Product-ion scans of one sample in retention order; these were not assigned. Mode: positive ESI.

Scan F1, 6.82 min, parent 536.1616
m/e	INTENSITY
149.0436	42
167.0541	13
221.0826	10
223.0617	9
239.0926	5
281.0489	63
299.0594	100
341.0144	8
344.9734	25
359.0254	16
415.0330	33
520.9131	11

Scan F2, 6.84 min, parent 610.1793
m/e	INTENSITY
91.0568	15
149.0435	35
167.0541	10
221.0823	48
225.0414	7
239.0928	30
268.9760	6
281.0486	21
285.0073	100
299.0589	39
344.9731	16
355.0667	82
400.9800	17
415.0294	7
418.9909	17

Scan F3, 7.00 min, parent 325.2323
m/e	INTENSITY
165.0487	7
209.0522	9
211.0963	37
233.1512	4
255.1301	100
279.1552	7
307.1299	17
308.2139	7

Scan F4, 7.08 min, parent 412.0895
m/e	INTENSITY
209.1141	9
227.0337	21
322.2477	8
323.1563	19
330.0916	16
337.2280	8
341.2033	7
366.0950	11
368.2459	10
370.2697	10
376.1898	8
377.1612	13
381.2666	7
393.1960	14
394.1938	82
395.1595	100
403.0250	10
403.8273	17

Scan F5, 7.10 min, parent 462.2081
m/e	INTENSITY
268.1288	4
368.0277	4
402.2763	4
403.0840	5
420.9367	7
427.1872	15
444.1540	55
445.1138	100
452.9280	6
453.8542	5

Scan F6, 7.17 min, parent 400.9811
m/e	INTENSITY
201.0552	20
213.1493	9
287.0379	7
299.1826	10
300.1382	8
301.1635	9
311.1504	11
329.0824	27
355.2515	30
365.2719	13
371.1585	25
373.1097	7
382.2724	10
383.2022	100
384.2892	14
385.8711	17
391.9658	8
392.8430	10

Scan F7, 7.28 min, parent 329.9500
m/e	INTENSITY
130.9897	5
215.1795	7
229.1465	7
252.1458	4
254.0295	6
255.2212	5
270.1703	5
283.1513	8
284.1568	7
286.1013	5
289.0252	22
294.3344	7
295.2737	6
311.1938	74
312.1485	100
313.0598	61
320.3623	6

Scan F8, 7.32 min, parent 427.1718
m/e	INTENSITY
119.0410	16
129.0357	8
131.0592	33
132.9797	23
147.0308	13
148.9483	8
237.0602	9
263.0672	49
277.0605	23
279.0847	21
281.0808	26
293.0550	17
313.0312	9
381.1993	7
391.1047	8
409.2041	100
410.1154	19
417.9481	12

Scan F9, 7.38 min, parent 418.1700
m/e	INTENSITY
135.0794	36
173.0949	5
207.0822	9
209.1156	100
230.9044	5
248.9150	8

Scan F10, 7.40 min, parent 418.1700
m/e	INTENSITY
135.0223	10
173.1311	5
207.0663	15
209.0490	100
250.0204	12
324.9529	26
341.1989	9
372.3593	6
377.1341	5
382.2846	6
383.1379	7
388.2263	5
390.2722	5
400.1212	71
401.1615	47
402.0008	11
408.9565	14
409.9801	6

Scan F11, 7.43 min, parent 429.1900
m/e	INTENSITY
119.0473	31
133.0025	8
208.9870	7
221.2377	5
279.1810	18
295.0987	5
309.2255	7
318.8874	51
341.0114	100
342.0336	5
359.0877	12
385.2162	10
399.1905	11
411.1516	72
412.1491	15
420.0531	11
420.8751	8
429.1884	21

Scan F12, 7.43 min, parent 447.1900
m/e	INTENSITY
119.0846	100
120.0879	39
121.0913	8
133.0637	29
134.0667	8
135.0795	5
149.0584	40
150.0617	26
151.0728	11
158.9629	5
221.1499	7
233.1487	9
251.1611	5
343.0118	4
361.0235	8

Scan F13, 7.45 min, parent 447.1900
m/e	INTENSITY
119.1072	30
120.0804	15
174.8889	10
279.0545	5
281.1442	5
297.1524	6
309.1867	5
327.1279	7
401.2292	9
406.0562	5
411.0888	7
412.0952	4
417.3030	10
429.1513	100
430.1353	27
431.0741	66
437.9043	7
438.8965	5

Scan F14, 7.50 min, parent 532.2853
m/e	INTENSITY
418.0087	10
445.1838	17
471.2930	10
472.2306	17
478.9729	10
489.2237	10
490.9586	13
496.1938	11
497.2973	17
501.3624	11
502.1847	24
504.1897	17
510.4723	11
514.3542	100
515.2532	73
516.2234	10
523.1573	46
523.8738	31

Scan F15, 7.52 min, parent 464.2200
m/e	INTENSITY
408.0975	4
420.3091	4
429.1758	11
436.2701	4
446.1217	62
447.1400	100
455.4594	24

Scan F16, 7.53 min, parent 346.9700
m/e	INTENSITY
108.0436	100
121.0277	6
139.0713	5
151.0711	4
199.0376	7
219.1319	5
239.0797	5
254.0436	7
269.9752	7
291.0598	4
318.0732	4
319.0948	5
328.0574	11
329.0746	4
329.1129	7

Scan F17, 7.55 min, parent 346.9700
m/e	INTENSITY
108.0600	5
273.1140	5
277.1250	5
291.0231	4
301.1436	15
302.9973	12
311.1980	10
315.1814	5
319.0780	11
328.4036	17
329.1370	100
330.1773	16
338.0726	5

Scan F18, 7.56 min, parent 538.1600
m/e	INTENSITY
149.0438	49
151.0399	10
167.0542	11
281.0482	36
282.0494	16
283.0461	39
299.0596	56
300.0590	22
301.0561	64
346.9725	15
417.0314	39
460.9470	100
461.9492	12
462.9287	10
478.9588	31
520.0204	39
521.9138	92
522.9127	61

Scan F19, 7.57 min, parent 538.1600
m/e	INTENSITY
281.0837	5
282.9819	8
433.1743	5
477.7834	7
496.8042	7
503.2817	5
505.0550	26
519.4239	11
520.1840	48
521.0915	100
521.8244	10
522.9059	4
528.7950	6
529.6853	6

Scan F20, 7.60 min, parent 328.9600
m/e	INTENSITY
215.0605	6
251.0245	16
252.9477	33
255.1131	5
269.1513	6
283.1917	12
287.9516	5
301.1733	6
310.1699	17
311.1428	100
312.1393	9
320.0880	5

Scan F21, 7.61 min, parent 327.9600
m/e	INTENSITY
142.9369	4
221.0502	2
222.8489	2
233.0349	5
251.0471	2
257.1100	3
268.9766	7
276.2554	2
296.7714	2
299.1606	3
309.0599	4
309.1083	2
309.1464	5
310.0374	6
310.0603	3
311.9377	3
325.9483	3
327.9622	100

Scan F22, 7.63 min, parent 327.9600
m/e	INTENSITY
251.1142	24
252.1821	22
253.2367	6
257.1505	8
266.1750	6
268.2411	5
269.2139	17
270.2601	10
271.1131	6
281.1278	6
282.1259	8
285.1598	7
292.2882	8
299.2064	6
309.1211	81
310.1459	100
311.2410	24
318.9091	7

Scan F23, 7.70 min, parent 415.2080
m/e	INTENSITY
119.0465	100
126.9678	6
133.0313	5
227.1040	7
277.0482	7
279.0425	4
295.0597	26
397.1605	25
398.1737	5

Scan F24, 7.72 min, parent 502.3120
m/e	INTENSITY
361.3217	43
415.0922	14
441.2705	8
442.2572	10
443.2428	9
456.2473	9
458.0981	15
459.2625	23
460.9252	11
461.9242	11
467.2672	15
472.2765	25
474.2008	8
484.2714	100
485.2924	80
492.9546	23
493.7334	23
494.3698	9

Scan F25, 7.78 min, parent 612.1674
m/e	INTENSITY
283.1342	6
355.0547	68
356.0447	42
357.0502	100
372.1611	7
373.0512	8
498.2409	6
532.1790	7
566.5029	6
576.2309	8
577.2147	41
579.1981	9
594.2672	62
595.2005	96
596.0881	9
600.7221	13
603.0910	17
603.9645	10

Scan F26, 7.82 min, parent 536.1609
m/e	INTENSITY
149.0436	41
167.0540	14
221.0821	10
223.0618	7
239.0923	5
281.0489	62
299.0594	100
341.0147	7
344.9737	23
359.0255	15
415.0329	33
520.9142	33

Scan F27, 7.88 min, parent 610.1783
m/e	INTENSITY
91.0568	16
149.0436	31
167.0544	12
184.0718	6
221.0825	42
225.0424	6
239.0932	19
266.9945	5
268.9750	9
281.0484	23
285.0072	100
299.0591	34
344.9736	12
355.0667	74
400.9810	23
415.0297	4
418.9925	13
425.3259	4

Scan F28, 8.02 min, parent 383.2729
m/e	INTENSITY
165.0649	29
209.0674	25
247.1299	12
269.1566	100
313.1534	49
337.1917	6
365.1994	8

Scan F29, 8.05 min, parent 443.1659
m/e	INTENSITY
119.0335	62
133.0091	18
158.9013	10
162.9942	7
279.0934	17
290.9948	18
293.0789	22
309.0789	77
322.9705	4
383.1758	10
399.2091	5
402.0850	9
413.2026	44
424.3918	6
425.1807	100
426.2084	17
434.4821	10

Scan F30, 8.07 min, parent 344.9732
m/e	INTENSITY
155.0366	4
173.1235	6
217.0932	4
241.0558	7
285.1733	6
299.2095	8
301.0958	4
309.0696	9
310.1086	4
313.2347	5
317.1914	5
326.1478	12
327.1328	100
328.1191	26
328.9475	13

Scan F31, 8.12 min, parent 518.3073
m/e	INTENSITY
377.2982	14
424.1700	11
431.2704	17
442.1929	96
455.3409	17
462.1057	12
472.2724	21
474.3128	14
475.3345	11
476.8366	11
483.2549	29
488.4416	16
500.2761	100
501.2343	84
502.0493	11
507.5988	11
509.1962	36
509.9961	24

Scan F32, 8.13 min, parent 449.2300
m/e	INTENSITY
116.9583	5
119.0849	7
133.0641	10
151.0702	5
158.9632	7
233.1492	12
234.9906	4
254.1089	5
260.9900	14
294.3116	8
329.8906	4
337.0210	65
393.0830	100
393.8509	5

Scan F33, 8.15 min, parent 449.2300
m/e	INTENSITY
315.1432	5
389.2332	4
393.0681	100
403.1958	7
413.1861	5
419.1998	5
421.1771	5
431.2417	42
432.1872	42
433.1085	7
439.9147	12
440.9537	7

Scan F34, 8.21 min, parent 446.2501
m/e	INTENSITY
119.0365	5
120.1448	5
335.1935	8
342.0958	4
400.2535	5
402.3400	5
410.9323	29
428.2271	51
429.1201	70
430.0767	100
437.1624	14
437.9102	11

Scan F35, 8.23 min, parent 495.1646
m/e	INTENSITY
118.9981	19
377.0623	34
415.1772	100
477.2145	7

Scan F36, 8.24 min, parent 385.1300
m/e	INTENSITY
165.0870	100
166.0805	7
166.0912	44
181.1180	5
202.9605	14
209.1128	12
210.1170	8
220.9709	33
247.1644	5
248.1680	9
263.0435	5
269.1700	23
270.1732	38
271.1753	4
314.1987	4
338.2355	5

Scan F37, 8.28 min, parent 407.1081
m/e	INTENSITY
242.8374	5
309.0818	4
325.0046	100
351.0638	8
361.2180	6
363.2316	4
371.2530	6
389.1499	63
390.1929	11
398.1813	9

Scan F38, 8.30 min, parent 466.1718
m/e	INTENSITY
93.9422	5
117.0557	5
153.9596	5
158.0096	4
248.1731	6
294.3130	35
297.3486	5
312.3211	12
337.0222	24
370.9344	4
379.8430	5
393.0829	100
449.1416	6

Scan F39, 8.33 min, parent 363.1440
m/e	INTENSITY
121.0276	7
151.0718	15
191.1054	7
213.0529	7
225.0887	12
233.1493	16
249.1429	8
251.0448	100
263.1582	7
269.0795	28
293.0841	10
293.1700	12
307.1071	75
317.2067	7
326.9636	12
344.9740	87
345.1081	10
345.1436	12

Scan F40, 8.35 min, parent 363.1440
m/e	INTENSITY
99.0480	7
149.0816	5
247.0491	21
265.2455	6
269.1389	5
293.1016	11
301.2634	5
303.1687	7
307.0627	80
317.1526	14
319.2701	6
327.0392	35
329.0269	9
331.1749	7
333.2306	6
335.2317	8
345.1201	100
346.1441	19

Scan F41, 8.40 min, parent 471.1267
m/e	INTENSITY
119.0777	2
221.1538	1
351.1925	1
357.0651	1
371.1888	4
401.1811	5
411.1761	4
415.1484	1
425.2162	2
427.1165	1
435.1277	2
441.2108	12
443.2172	3
452.2366	2
453.2128	20
454.1927	8
462.4712	4
471.1220	100

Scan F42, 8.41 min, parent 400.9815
m/e	INTENSITY
119.0483	2
119.0846	26
120.0879	16
121.0915	2
195.1362	1
233.1485	3
254.9458	2
285.1193	2
287.1365	2
302.2817	2
331.1627	2
369.0509	13
387.0612	16
400.9812	100

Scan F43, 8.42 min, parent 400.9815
m/e	INTENSITY
119.0277	59
120.0185	37
236.9967	9
265.0831	40
302.3557	13
303.3524	9
319.0181	76
329.2284	9
331.2484	14
345.1616	61
355.2314	13
365.3067	15
369.0514	80
371.1840	18
382.2474	14
383.1901	100
384.2400	17
385.9424	21

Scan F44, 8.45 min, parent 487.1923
m/e	INTENSITY
119.0285	92
303.2366	12
349.0623	6
371.1779	10
400.1172	7
411.1711	5
413.2450	5
417.1881	9
427.2848	8
431.1894	9
441.2071	19
443.1845	14
451.2691	8
457.1939	17
459.3865	8
469.1641	100
470.1660	36
477.7107	8

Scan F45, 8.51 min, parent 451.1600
m/e	INTENSITY
387.2083	51
394.1086	7
395.1047	100
433.1609	51
434.2010	4

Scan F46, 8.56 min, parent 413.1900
m/e	INTENSITY
119.0080	20
128.9727	11
132.9799	29
135.0021	7
174.9608	7
223.0762	23
237.0231	8
239.0737	34
251.1132	30
263.0531	8
267.1330	11
279.0840	36
377.1682	10
383.1637	19
385.2039	7
395.1660	100
396.2342	14
404.3175	10

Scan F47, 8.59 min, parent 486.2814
m/e	INTENSITY
386.3011	5
397.2460	7
399.1363	20
412.3361	6
413.2600	10
423.3355	5
429.2575	7
440.2347	13
442.2806	8
450.2844	6
451.2946	16
458.2346	7
468.2557	100
469.2021	79
470.0218	7
477.0130	15
477.8539	16
486.2799	40

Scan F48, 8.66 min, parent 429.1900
m/e	INTENSITY
119.0538	100
279.0829	6
318.8879	6
340.9964	13
411.1876	19

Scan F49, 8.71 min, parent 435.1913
m/e	INTENSITY
250.0476	62
417.2398	12
418.1621	100

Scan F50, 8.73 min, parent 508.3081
m/e	INTENSITY
367.2320	12
409.2129	5
421.2059	17
428.2187	7
445.2857	4
452.2026	6
462.1848	6
464.3585	9
465.2517	10
472.2660	6
473.2344	100
478.2513	5
490.1659	46
491.2231	79
499.1972	11
499.9542	9

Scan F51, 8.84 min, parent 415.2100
m/e	INTENSITY
119.0354	100
126.9811	7
133.0854	6
229.0395	6
230.0223	5
277.0487	8
279.1210	4
295.0638	28
397.1568	26
398.1299	21

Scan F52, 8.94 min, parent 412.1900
m/e	INTENSITY
133.0638	7
135.0793	12
209.1156	29
227.0816	100

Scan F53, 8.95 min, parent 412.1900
m/e	INTENSITY
209.0667	16
227.0438	65
395.1194	100

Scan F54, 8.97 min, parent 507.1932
m/e	INTENSITY
427.1539	40
472.1762	13
489.3918	13
490.1597	100

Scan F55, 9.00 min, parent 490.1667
m/e	INTENSITY
119.0246	84
132.9799	21
149.0121	9
204.9586	8
246.0409	13
265.0824	13
279.0753	10
299.0923	8
340.0342	19
396.1317	33
413.1451	17
427.1551	25
431.1619	8
444.2528	25
455.1925	11
472.1190	100
473.1758	44
480.9477	11

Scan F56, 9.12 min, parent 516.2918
m/e	INTENSITY
382.1029	6
410.3398	7
411.3091	7
429.2372	17
442.3432	6
444.1922	8
453.2166	6
456.3260	18
459.3248	7
460.2757	11
470.2965	11
472.2680	9
473.2618	13
480.0746	7
481.1825	36
486.3053	14
498.1880	100
499.1965	98

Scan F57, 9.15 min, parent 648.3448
m/e	INTENSITY
410.9456	19
463.3236	7
534.1528	5
541.1777	6
559.2061	47
613.3328	19
630.2252	35
631.2871	100
636.6746	6
639.2150	12
639.9875	7

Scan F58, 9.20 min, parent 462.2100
m/e	INTENSITY
427.2735	7
444.2396	24
445.1684	100
453.3919	8

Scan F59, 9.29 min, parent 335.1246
m/e	INTENSITY
213.0619	5
241.0519	100
265.1301	12
271.1644	5
289.1474	8
299.1486	6
317.1463	35

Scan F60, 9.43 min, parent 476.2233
m/e	INTENSITY
119.0568	23
135.0201	14
238.0081	6
249.0606	6
265.0729	7
267.1565	9
324.0840	6
339.1262	7
382.1572	26
399.1556	7
412.1662	6
420.2044	11
430.2736	6
441.1590	10
458.1915	23
459.1831	100
467.2512	5

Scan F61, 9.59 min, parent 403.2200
m/e	INTENSITY
201.0507	34
202.0667	31
203.0625	35
312.1399	5
313.1161	17
329.1453	10
330.1451	27
331.1283	100
385.1963	28
386.0864	7

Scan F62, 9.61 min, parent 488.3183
m/e	INTENSITY
132.9699	15
338.1552	9
377.1975	25
386.1905	6
394.1234	25
411.1556	8
412.1964	6
425.1261	7
429.2141	11
442.1840	24
444.2534	7
445.2041	20
452.2448	7
453.2148	27
460.1815	10
470.2293	100
471.2337	83
479.4392	21

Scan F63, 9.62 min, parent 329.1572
m/e	INTENSITY
129.0271	6
201.0826	87
250.9180	5
252.9672	10
255.0958	6
257.0542	5
269.0132	8
273.0884	16
283.1102	9
285.1218	4
293.2077	6
301.2134	8
311.1311	100
312.1418	5

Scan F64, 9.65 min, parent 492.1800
m/e	INTENSITY
279.0631	5
297.0654	8
298.2377	7
358.2089	6
415.1500	8
429.1542	7
431.5240	5
432.2999	5
436.1863	6
446.1933	11
456.2787	6
457.2379	18
473.2754	4
474.2540	52
475.2219	63
476.0380	8
483.3611	100
484.3021	5

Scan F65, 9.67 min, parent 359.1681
m/e	INTENSITY
191.0637	85
192.0494	100
256.1880	30
257.0767	4
285.0825	15
296.0876	6
297.1403	41
313.1058	15
315.1703	24
324.2029	4
341.1029	58
342.1490	7

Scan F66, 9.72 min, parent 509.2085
m/e	INTENSITY
300.2823	9
381.1595	45
382.1400	5
395.2760	4
422.2876	5
424.1749	16
453.1912	31
463.2323	10
465.2418	7
473.1741	9
474.1796	20
479.2433	7
481.3204	16
490.3678	11
491.2562	78
492.2091	100

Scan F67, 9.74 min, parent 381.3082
m/e	INTENSITY
293.1749	4
311.1981	7
328.2586	15
329.2542	11
335.2210	11
345.2189	6
346.2792	68
347.2348	11
353.2364	5
363.2639	100
364.2754	99

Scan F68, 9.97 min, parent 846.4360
m/e	INTENSITY
283.0436	11
415.2362	100
432.2047	71
564.4916	6
583.5002	6
585.5483	5
586.6118	18
647.5820	18
660.6663	7
661.6725	80
723.7249	8
743.5910	5
761.0532	7
802.4187	8
811.4121	14
827.9496	26
828.5839	30
829.4427	15

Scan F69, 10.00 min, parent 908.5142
m/e	INTENSITY
282.9966	21
284.0885	4
401.3214	8
491.3428	5
601.3857	12
626.6108	9
647.6299	10
648.5959	87
691.4850	5
729.3611	36
747.4119	15
801.4473	66
819.5445	40
873.4838	30
890.4993	11
891.5027	100
892.3405	4

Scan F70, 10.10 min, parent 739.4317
m/e	INTENSITY
265.2788	8
303.2872	5
325.2374	8
469.1553	6
515.0859	11
603.6139	8
605.1304	5
641.4571	13
643.3854	10
644.3194	100
679.4161	19
683.4108	4
693.3780	9
695.3989	8
704.4554	27
720.3150	4
721.3940	48
722.3616	36

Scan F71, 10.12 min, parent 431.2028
m/e	INTENSITY
119.0402	34
135.0303	100
279.0925	9
281.1580	5
297.1297	56
413.1905	23

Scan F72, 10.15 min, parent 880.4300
m/e	INTENSITY
448.2084	10
449.2554	14
450.3152	37
556.3421	9
620.5408	19
653.5148	11
665.3698	64
695.6586	17
711.3549	9
780.5614	11
793.6371	15
808.5325	10
820.6077	16
827.5446	15
836.6254	12
845.5059	100
862.5280	98
863.5367	61

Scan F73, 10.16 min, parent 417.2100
m/e	INTENSITY
119.0336	100
120.0297	70
121.0214	20
126.9705	8
133.0827	5
207.1350	5
208.1142	4
209.2256	5
210.1819	6
250.1143	5
278.0678	5
279.0557	7
295.0529	5
296.0927	19
297.1113	29
389.3487	6
399.2546	30
400.2790	8

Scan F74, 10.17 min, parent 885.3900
m/e	INTENSITY
103.0054	4
139.1849	4
174.0553	5
265.2358	5
283.0167	100
286.8777	5
357.6953	4
400.3369	6
401.9093	5
453.1819	11
454.1868	25
455.1909	9
552.6392	5
590.0209	5
603.5291	11
615.6934	4
718.7228	5
823.6678	5

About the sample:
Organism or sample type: Homo sapiens
MS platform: LTQ Orbitrap Velos
Preparation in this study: Lipids extracted from infected cells; LC-MS on LTQ Orbitrap Velos in positive ionization mode.
Material: cells
Dose: MOI 5
Time: 72 h post-infection
Strain: 2B4
Treatment: icSARS-CoV delta ORF6 mutant infection
Method: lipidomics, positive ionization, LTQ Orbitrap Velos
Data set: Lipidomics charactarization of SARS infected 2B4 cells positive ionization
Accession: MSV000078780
